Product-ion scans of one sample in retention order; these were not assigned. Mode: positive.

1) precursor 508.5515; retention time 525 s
113.0964 (5)
184.1807 (5)
184.8737 (6)
227.2052 (12)
228.0909 (6)
270.2523 (6)
285.3072 (6)
340.3373 (6)
506.3625 (6)
508.5466 (100)

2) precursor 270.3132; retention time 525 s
270.1395 (6)
270.2466 (10)
270.2820 (23)
270.3135 (100)

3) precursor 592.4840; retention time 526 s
115.1108 (27)
117.0905 (67)
171.1371 (43)
173.1504 (35)
175.1302 (40)
199.1683 (67)
227.2004 (100)
255.2306 (61)
310.3093 (20)
592.4774 (87)

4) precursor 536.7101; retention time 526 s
85.1002 (12)
117.0907 (63)
146.1158 (24)
175.1327 (12)
204.1595 (12)
282.2792 (100)
283.2790 (21)
302.2082 (15)
311.3019 (22)
511.2525 (11)

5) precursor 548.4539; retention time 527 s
177.1159 (10)
192.1261 (10)
199.1704 (74)
200.1708 (11)
205.1611 (9)
226.7981 (10)
227.1991 (100)
311.2990 (26)
431.9857 (10)
548.4597 (51)

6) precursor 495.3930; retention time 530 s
84.0951 (6)
87.0428 (7)
98.9839 (100)
100.9813 (4)
109.1018 (8)
267.1690 (17)
268.1736 (5)
435.3604 (25)
437.3761 (4)
457.3496 (16)

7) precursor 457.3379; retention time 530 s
83.0504 (7)
155.0842 (9)
171.1379 (7)
196.1104 (6)
215.1036 (8)
227.2020 (21)
316.0454 (10)
365.2702 (8)
410.7673 (5)
457.3411 (100)

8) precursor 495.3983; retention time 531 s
98.9824 (100)
116.9906 (7)
157.1178 (6)
199.1703 (6)
249.2624 (6)
267.1672 (20)
435.3622 (20)
436.3528 (7)
457.3497 (7)
493.5469 (15)

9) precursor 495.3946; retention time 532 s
87.0427 (6)
98.9827 (100)
116.9928 (17)
148.9629 (6)
267.1660 (21)
268.1682 (6)
282.8230 (7)
435.3581 (26)
436.3604 (13)
457.3224 (6)

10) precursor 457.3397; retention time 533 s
120.9917 (5)
289.1317 (12)
289.1591 (4)
319.1949 (6)
350.1339 (8)
424.3481 (5)
455.3139 (14)
457.3451 (100)

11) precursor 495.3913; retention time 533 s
85.0985 (9)
98.9830 (100)
116.9954 (12)
143.1015 (10)
239.0837 (8)
267.1699 (32)
268.1735 (11)
365.1686 (10)
435.3554 (29)
492.4366 (8)

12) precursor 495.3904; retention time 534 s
80.9741 (4)
87.0457 (4)
98.9829 (100)
267.1709 (20)
268.1720 (9)
283.1705 (7)
435.3631 (15)
457.3408 (8)
493.2007 (4)
493.5252 (4)

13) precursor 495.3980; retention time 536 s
98.9834 (100)
99.1178 (3)
133.0870 (5)
157.1228 (3)
261.1771 (3)
267.1719 (13)
435.3680 (12)
436.3687 (10)
493.5079 (3)
493.5519 (4)

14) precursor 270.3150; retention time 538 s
134.0764 (5)
215.1119 (2)
220.8525 (5)
231.2126 (3)
270.3126 (100)

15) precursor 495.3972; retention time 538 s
97.0989 (5)
98.9824 (100)
121.0126 (4)
137.1078 (8)
162.9102 (4)
171.1401 (5)
249.2437 (4)
267.1672 (9)
435.3598 (20)
436.3538 (5)

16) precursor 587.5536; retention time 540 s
81.0292 (7)
89.0563 (7)
126.1020 (7)
175.1115 (7)
278.2482 (8)
419.1201 (8)
426.1019 (7)
585.3832 (8)
585.4554 (8)
587.5547 (100)

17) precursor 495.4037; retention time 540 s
80.9723 (7)
98.9835 (100)
267.1728 (35)
268.1691 (8)
375.2476 (6)
420.3354 (9)
435.3596 (22)
436.3672 (11)
437.3661 (7)
480.4424 (7)

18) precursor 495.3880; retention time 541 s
98.9831 (100)
116.9882 (11)
171.1378 (5)
233.1747 (5)
267.1685 (26)
270.3195 (7)
360.7636 (8)
435.3630 (30)
457.3419 (8)
495.3940 (7)

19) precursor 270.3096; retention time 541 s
203.0162 (100)
227.2584 (95)

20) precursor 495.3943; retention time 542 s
85.1013 (5)
87.0433 (4)
98.9823 (100)
242.2836 (5)
267.1711 (38)
268.1768 (8)
435.3670 (39)
436.3694 (7)
457.3192 (5)
493.2227 (9)

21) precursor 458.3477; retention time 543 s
123.0784 (42)
195.0808 (27)
218.0423 (31)
239.2273 (30)
289.1485 (43)
458.3498 (100)

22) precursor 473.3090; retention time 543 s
80.9720 (5)
98.9831 (100)
167.1356 (6)
251.0519 (5)
252.0485 (7)
267.1653 (13)
285.1968 (8)
307.1090 (5)
471.3265 (24)
473.3083 (16)

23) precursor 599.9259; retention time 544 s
87.0427 (61)
133.0871 (16)
135.1056 (15)
164.9812 (14)
227.2003 (83)
255.2303 (100)
256.2335 (32)
283.2554 (22)
598.4194 (23)
599.9279 (52)

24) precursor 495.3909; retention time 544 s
80.9709 (6)
98.9831 (100)
267.1707 (8)
268.1674 (5)
285.1837 (4)
435.3569 (15)
436.3666 (11)
441.2153 (5)
457.3350 (10)
493.2368 (5)

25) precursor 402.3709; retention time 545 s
93.0662 (5)
140.9648 (8)
150.0928 (18)
165.1605 (5)
226.1598 (6)
357.2807 (9)
374.4540 (7)
399.4023 (5)
400.3405 (4)
402.3768 (100)

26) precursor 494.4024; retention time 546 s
98.9832 (100)
115.0721 (2)
218.9134 (2)
242.2616 (5)
267.1687 (15)
435.3618 (15)
436.3585 (7)
457.3319 (7)
475.4323 (4)
492.4942 (3)

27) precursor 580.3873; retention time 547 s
81.0298 (9)
117.0892 (8)
227.1974 (18)
255.2262 (9)
273.1865 (10)
310.3102 (11)
577.9113 (8)
578.4162 (23)
578.7284 (8)
580.3882 (100)

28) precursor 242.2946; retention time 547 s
85.1022 (100)
142.1593 (15)
164.9467 (22)
183.1690 (18)
226.1723 (21)

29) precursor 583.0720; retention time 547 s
81.0300 (21)
117.0896 (24)
175.1285 (12)
200.1752 (13)
247.8278 (16)
255.2279 (19)
558.0047 (19)
580.3895 (100)
580.8906 (88)
581.3995 (15)

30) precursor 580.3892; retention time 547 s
99.0808 (5)
117.0936 (6)
186.1230 (7)
227.2005 (27)
233.1742 (6)
247.8327 (7)
255.2290 (13)
577.3802 (7)
577.9149 (15)
580.3886 (100)

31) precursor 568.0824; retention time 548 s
281.2940 (18)
282.2790 (100)
283.2812 (26)
299.3043 (17)
309.3274 (11)
310.3094 (87)
311.3122 (18)
327.3342 (15)
565.5688 (72)
566.5725 (43)

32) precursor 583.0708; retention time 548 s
81.0303 (32)
87.0422 (12)
89.0570 (13)
244.1658 (16)
429.2802 (13)
580.2428 (16)
580.3941 (87)
580.8376 (12)
580.8945 (100)
581.3968 (18)

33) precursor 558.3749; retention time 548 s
124.0866 (100)
227.1968 (20)
255.2344 (20)
262.2540 (11)
264.2677 (13)
358.2814 (13)
504.3316 (11)
515.3235 (14)
543.4846 (11)
558.3740 (70)

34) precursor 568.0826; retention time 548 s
281.2977 (11)
282.2784 (100)
283.2830 (19)
299.3060 (15)
309.3252 (14)
310.3087 (83)
311.3133 (20)
327.3358 (22)
565.5676 (78)
566.5717 (38)

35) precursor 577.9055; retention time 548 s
81.0301 (37)
117.0881 (100)
175.1308 (77)
186.1276 (44)
195.8036 (48)
255.2254 (44)
302.7260 (37)
389.2547 (71)
575.3804 (40)
575.4088 (46)

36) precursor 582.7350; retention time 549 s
81.0291 (21)
87.0444 (17)
175.1285 (23)
177.1234 (20)
232.0671 (17)
282.2799 (24)
558.0129 (17)
580.3878 (100)
580.5416 (27)
580.8866 (46)

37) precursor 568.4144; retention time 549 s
281.2935 (21)
282.2781 (100)
283.2815 (23)
299.3035 (22)
309.3242 (18)
310.3095 (81)
311.3133 (29)
327.3357 (18)
565.5665 (91)
566.5715 (39)

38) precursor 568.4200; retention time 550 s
281.2954 (25)
282.2781 (100)
283.2826 (15)
299.3043 (25)
309.3235 (16)
310.3103 (84)
311.3136 (28)
327.3340 (21)
565.5675 (68)
566.5687 (34)

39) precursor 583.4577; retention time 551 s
81.0280 (12)
115.0743 (14)
117.0872 (14)
170.0971 (9)
244.1751 (9)
309.2919 (9)
324.3191 (10)
580.3996 (21)
581.4441 (27)
583.4584 (100)

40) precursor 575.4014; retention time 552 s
117.0895 (32)
186.1207 (21)
195.8055 (16)
215.1429 (11)
227.2005 (100)
228.2042 (16)
233.1690 (11)
302.2091 (10)
324.2846 (11)
573.3611 (28)

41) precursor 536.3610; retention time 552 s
195.1469 (12)
198.9071 (22)
235.2191 (14)
254.2678 (14)
255.2314 (14)
280.2621 (13)
282.2781 (100)
283.2703 (32)
447.2999 (13)
536.3674 (26)

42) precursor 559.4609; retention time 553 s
109.1030 (4)
124.0852 (6)
199.1623 (2)
227.1990 (100)
228.2037 (22)
255.2337 (4)
256.2329 (4)
265.1611 (2)
457.2708 (3)
557.3665 (3)

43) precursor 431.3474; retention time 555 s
98.9833 (100)
116.9931 (7)
165.0904 (9)
166.0654 (5)
195.1090 (5)
219.1332 (5)
429.2787 (15)
429.3672 (11)
429.3998 (5)
431.3485 (17)

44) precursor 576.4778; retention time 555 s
109.1055 (3)
117.0891 (5)
148.9214 (3)
171.1388 (9)
227.1992 (100)
228.2068 (9)
255.2345 (9)
297.2414 (4)
574.3126 (4)
576.4778 (14)

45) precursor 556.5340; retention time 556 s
124.0883 (10)
133.0845 (12)
199.1738 (10)
227.1997 (100)
252.2689 (9)
283.2634 (30)
520.5032 (9)
539.5261 (11)
554.4189 (16)
556.5286 (10)

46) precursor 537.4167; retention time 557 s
198.9073 (19)
282.2787 (69)
283.2557 (9)
283.2851 (16)
299.3054 (20)
311.2973 (8)
356.0935 (10)
518.4707 (9)
534.5491 (9)
537.4146 (100)

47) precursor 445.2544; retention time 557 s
133.0916 (32)
177.1471 (16)
307.2998 (18)
394.4657 (28)
399.2336 (38)
400.2365 (18)
417.4245 (18)
418.3791 (20)
443.3000 (69)
443.3298 (100)

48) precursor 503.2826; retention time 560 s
205.0475 (6)
205.1947 (6)
256.0797 (8)
312.2944 (8)
437.2174 (10)
457.2875 (15)
501.3244 (25)
501.3727 (17)
501.4472 (6)
503.2817 (100)

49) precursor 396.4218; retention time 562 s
85.1004 (11)
87.0396 (9)
200.2008 (9)
228.2254 (6)
242.2043 (10)
353.2328 (7)
377.3128 (6)
394.2139 (13)
396.4227 (100)

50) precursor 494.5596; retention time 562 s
98.9826 (100)
116.9937 (11)
137.0063 (6)
171.1370 (7)
183.1781 (5)
267.1712 (21)
435.3589 (29)
453.3501 (6)
478.4980 (9)
494.5651 (62)

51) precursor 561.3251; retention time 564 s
87.0476 (12)
124.0877 (15)
282.2813 (54)
310.3105 (47)
327.3276 (18)
457.2718 (11)
515.3339 (22)
559.3879 (100)
559.5109 (16)
561.3259 (80)

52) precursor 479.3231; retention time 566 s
89.0585 (5)
98.9834 (100)
116.9991 (7)
133.0829 (5)
139.0717 (5)
143.1014 (5)
267.1738 (20)
435.3488 (7)
436.3668 (7)
479.3230 (24)

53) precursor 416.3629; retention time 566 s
80.9476 (12)
113.1265 (7)
119.0879 (13)
150.0684 (32)
151.0733 (50)
152.0776 (9)
191.0962 (12)
275.2131 (9)
414.2935 (8)
416.3631 (100)

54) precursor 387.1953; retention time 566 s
95.0838 (28)
98.0667 (9)
109.0643 (38)
133.0795 (8)
205.1760 (7)
213.1667 (9)
385.2552 (16)
385.2922 (12)
385.3447 (100)
387.1963 (76)

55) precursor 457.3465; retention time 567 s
111.1162 (7)
147.1119 (5)
173.0195 (6)
181.1544 (6)
221.0998 (5)
254.2957 (6)
256.2610 (6)
289.1586 (6)
411.2822 (6)
457.3398 (100)

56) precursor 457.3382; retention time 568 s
115.0750 (5)
190.8958 (7)
376.3480 (11)
391.0413 (8)
455.4017 (5)
457.3406 (100)

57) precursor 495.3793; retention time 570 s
98.9829 (100)
116.9941 (6)
223.0895 (5)
267.1694 (18)
435.3553 (13)
436.3722 (10)
437.3679 (5)
457.3445 (12)
458.3668 (4)
493.5619 (6)

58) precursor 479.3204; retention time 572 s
98.9826 (100)
116.9915 (4)
124.9419 (4)
228.2268 (4)
256.2642 (5)
266.7514 (3)
267.1378 (5)
267.1700 (7)
435.3632 (9)
479.3233 (38)

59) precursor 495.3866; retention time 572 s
98.9832 (100)
115.0707 (4)
151.1473 (4)
242.2880 (6)
267.1779 (6)
353.2700 (4)
435.3602 (11)
436.3662 (9)
457.3415 (10)
493.2257 (7)

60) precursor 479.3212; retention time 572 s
98.9527 (6)
98.9836 (100)
124.9358 (5)
256.2567 (7)
267.1700 (16)
311.1335 (6)
435.3523 (14)
436.3768 (6)
437.3649 (5)
479.3217 (61)

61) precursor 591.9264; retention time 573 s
227.2017 (60)
255.2311 (35)
308.2946 (43)
310.3063 (100)
311.2861 (29)
313.2163 (33)
415.0745 (33)
485.3416 (40)
589.3591 (45)
589.4242 (32)

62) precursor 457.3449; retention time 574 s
162.0490 (4)
163.0567 (5)
188.0385 (4)
353.2338 (4)
454.3378 (5)
454.3667 (5)
454.4246 (4)
455.3431 (10)
455.8065 (4)
457.3408 (100)

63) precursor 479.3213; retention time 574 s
97.0980 (4)
98.9358 (4)
98.9837 (100)
116.9900 (5)
167.0697 (4)
267.1733 (13)
435.3579 (22)
436.3643 (6)
437.3669 (5)
479.3240 (72)

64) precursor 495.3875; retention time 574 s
98.9829 (100)
116.9888 (7)
203.1396 (6)
267.1685 (24)
435.3527 (16)
457.3586 (11)
475.4061 (5)
478.5042 (5)
481.2845 (5)
493.5508 (10)

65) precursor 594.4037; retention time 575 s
227.1993 (9)
283.2645 (13)
310.3115 (21)
313.1797 (8)
313.2148 (46)
314.2175 (10)
327.3465 (8)
592.4258 (14)
592.5277 (7)
594.4075 (100)

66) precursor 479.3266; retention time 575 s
98.9829 (100)
116.9923 (5)
267.1707 (15)
268.1779 (14)
284.2735 (4)
311.1442 (9)
389.1670 (6)
435.3589 (18)
438.3747 (4)
477.2875 (5)

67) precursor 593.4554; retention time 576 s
201.0907 (7)
225.0401 (6)
227.1113 (9)
310.3133 (10)
313.2153 (100)
314.2196 (11)
334.2177 (7)
348.2513 (8)
507.3763 (8)
591.3695 (14)

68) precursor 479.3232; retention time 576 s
85.1000 (4)
89.0637 (4)
98.9832 (100)
99.0798 (6)
254.3065 (5)
301.1448 (3)
311.1360 (10)
360.7959 (5)
435.3724 (9)
479.3202 (51)

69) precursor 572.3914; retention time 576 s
284.3025 (19)
552.5337 (49)
553.5366 (20)
569.3115 (22)
569.3450 (17)
569.4594 (17)
570.3928 (20)
570.4627 (17)
570.5463 (59)
572.3892 (100)

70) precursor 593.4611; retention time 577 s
105.0729 (12)
194.0675 (12)
215.1397 (11)
227.2065 (12)
233.1760 (12)
255.2294 (16)
313.2139 (100)
314.2281 (19)
590.3544 (14)
591.9318 (13)

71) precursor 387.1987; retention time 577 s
113.1301 (7)
327.1995 (10)
341.1886 (17)
342.2014 (15)
371.3094 (6)
385.2524 (21)
385.2984 (11)
387.2000 (100)

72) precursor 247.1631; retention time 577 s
80.9477 (7)
124.0870 (100)
125.0880 (7)
148.0849 (6)
165.1088 (9)
189.1158 (19)
206.1411 (9)

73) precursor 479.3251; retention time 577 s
87.0460 (4)
98.9829 (100)
124.9388 (7)
169.1900 (5)
267.1668 (16)
283.2636 (4)
435.3611 (11)
436.3667 (7)
459.3307 (5)
479.3235 (86)

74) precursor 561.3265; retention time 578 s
124.0860 (49)
203.1241 (8)
283.2691 (8)
310.3123 (13)
515.3397 (11)
544.5325 (15)
558.3987 (9)
559.3804 (100)
559.5099 (12)
561.3294 (79)

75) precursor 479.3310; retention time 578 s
98.9841 (100)
256.2649 (7)
267.1695 (34)
268.1779 (4)
311.1136 (4)
433.2526 (6)
435.3562 (15)
477.3203 (5)
477.3850 (5)
479.3245 (87)

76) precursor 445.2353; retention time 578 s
133.0834 (6)
139.0790 (8)
227.1270 (6)
319.2162 (5)
371.1712 (7)
401.2489 (7)
443.2462 (6)
443.3006 (24)
443.3408 (63)
445.2406 (100)

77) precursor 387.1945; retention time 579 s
205.1547 (7)
269.2687 (6)
323.2466 (7)
339.3383 (8)
341.1864 (17)
342.1955 (6)
385.2073 (12)
385.2550 (37)
387.1992 (100)

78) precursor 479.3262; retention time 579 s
87.0457 (11)
98.9837 (95)
124.9403 (7)
133.0849 (7)
267.1401 (8)
267.1701 (22)
268.1746 (11)
311.1373 (7)
435.3596 (24)
479.3281 (100)

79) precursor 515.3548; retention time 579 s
80.9483 (95)
248.0713 (56)
253.0310 (63)
256.2303 (71)
283.2582 (71)
387.2397 (76)
467.3687 (100)
470.3110 (93)
512.3603 (71)
512.5080 (59)

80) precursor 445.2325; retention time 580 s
139.0771 (7)
203.0909 (7)
249.9996 (6)
340.3252 (8)
387.3013 (11)
399.2040 (5)
399.2400 (16)
442.2494 (11)
443.3232 (28)
445.2391 (100)

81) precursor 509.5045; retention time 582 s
226.2102 (14)
227.2027 (11)
254.2497 (30)
255.2386 (11)
271.2728 (12)
281.2961 (20)
282.2809 (51)
283.2925 (10)
507.3442 (10)
509.5084 (100)

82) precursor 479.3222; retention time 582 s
80.9753 (4)
98.9830 (100)
124.9369 (9)
227.1987 (5)
267.1734 (6)
275.7745 (7)
311.1285 (9)
377.4215 (6)
436.3600 (5)
479.3225 (66)

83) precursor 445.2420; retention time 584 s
221.2498 (6)
227.0414 (7)
249.1830 (6)
307.1135 (7)
399.2219 (11)
442.3661 (6)
443.2723 (11)
443.2917 (11)
443.3360 (10)
445.2412 (100)

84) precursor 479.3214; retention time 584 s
98.9836 (81)
124.9350 (10)
201.1611 (5)
267.1710 (12)
280.7063 (6)
291.7191 (6)
435.3611 (28)
438.8901 (5)
476.4120 (5)
479.3222 (100)

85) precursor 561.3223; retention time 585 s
124.0856 (9)
226.9500 (10)
282.2785 (24)
327.3328 (6)
355.2401 (7)
473.2729 (7)
559.3819 (100)
559.4518 (7)
559.5240 (22)
561.3268 (69)

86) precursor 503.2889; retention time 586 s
87.0547 (57)
139.0065 (74)
162.9104 (83)
176.1349 (60)
311.2981 (55)
348.2448 (74)
457.2303 (53)
457.2799 (83)
458.2782 (51)
501.3455 (100)

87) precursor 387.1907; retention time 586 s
100.0747 (22)
244.9167 (22)
295.1770 (11)
296.3326 (19)
341.1711 (11)
342.2023 (12)
385.2539 (100)

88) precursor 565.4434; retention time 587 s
132.0961 (6)
281.2941 (8)
282.2770 (15)
299.3033 (6)
310.3107 (9)
310.3386 (5)
311.3087 (4)
562.3380 (11)
563.3833 (5)
565.4479 (100)

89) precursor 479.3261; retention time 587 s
82.9433 (6)
98.9835 (48)
116.9894 (8)
124.9299 (10)
145.0918 (7)
197.0788 (8)
311.1334 (34)
435.3545 (16)
477.3125 (7)
479.3260 (100)

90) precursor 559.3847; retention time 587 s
87.0436 (27)
124.0873 (10)
227.2013 (15)
283.2711 (10)
319.1379 (10)
325.3133 (8)
357.1888 (7)
556.3887 (10)
557.3615 (30)
559.3788 (100)

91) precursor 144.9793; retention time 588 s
121.9644 (100)
123.9665 (3)
131.9623 (28)
144.9782 (12)

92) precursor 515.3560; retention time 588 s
101.0592 (5)
282.7557 (5)
349.1921 (4)
369.2115 (5)
395.3821 (4)
499.3314 (8)
511.6670 (4)
512.3771 (6)
513.4959 (5)
515.3517 (100)

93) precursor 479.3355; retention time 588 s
85.0995 (8)
87.0447 (7)
98.9836 (100)
124.9321 (6)
140.9009 (6)
280.2755 (12)
311.1371 (13)
459.2808 (6)
476.2924 (6)
476.9843 (6)

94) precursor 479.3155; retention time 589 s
98.9834 (100)
116.9804 (14)
177.1561 (9)
200.1752 (15)
307.3123 (9)
311.1151 (13)
311.1328 (14)
446.4030 (12)
476.2839 (14)
477.3293 (10)

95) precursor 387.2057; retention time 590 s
133.0872 (34)
140.9689 (42)
222.0471 (28)
247.0902 (52)
273.1876 (42)
322.3180 (30)
341.1900 (100)
346.9458 (24)
385.2581 (54)
385.2906 (61)

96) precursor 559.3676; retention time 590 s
87.0418 (100)
223.0757 (41)
284.2963 (39)
293.1544 (38)
457.2755 (39)
515.3242 (70)
520.4731 (49)
556.3637 (47)
557.2049 (46)
557.3707 (78)

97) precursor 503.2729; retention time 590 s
87.0563 (55)
134.0951 (60)
415.2258 (38)
457.2790 (100)
458.2715 (51)
500.3627 (85)
500.4685 (60)
501.0373 (57)
501.3313 (96)
501.3762 (38)

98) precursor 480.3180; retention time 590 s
98.9802 (90)
124.9352 (100)
169.0988 (46)
200.1047 (72)
283.1630 (41)
284.8082 (25)
311.1355 (29)
312.1398 (51)
435.3423 (25)
477.2856 (41)

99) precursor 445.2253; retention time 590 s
87.0584 (30)
180.1188 (27)
277.1624 (17)
377.2305 (21)
389.8841 (26)
399.2289 (73)
443.2581 (22)
443.3046 (19)
443.3383 (100)
443.4218 (39)

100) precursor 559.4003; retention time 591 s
87.0445 (51)
124.0873 (100)
139.0587 (38)
233.1687 (51)
247.2027 (37)
311.2877 (43)
411.2791 (40)
515.3201 (98)
556.3887 (71)
557.4039 (63)

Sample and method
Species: Homo sapiens
Mass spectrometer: maXis impact HD
Material: stool (fecal swab)
Method: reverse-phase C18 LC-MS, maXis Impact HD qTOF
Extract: 90% ethanol-water
Project: American Gut Phase 1 - Metabolomics
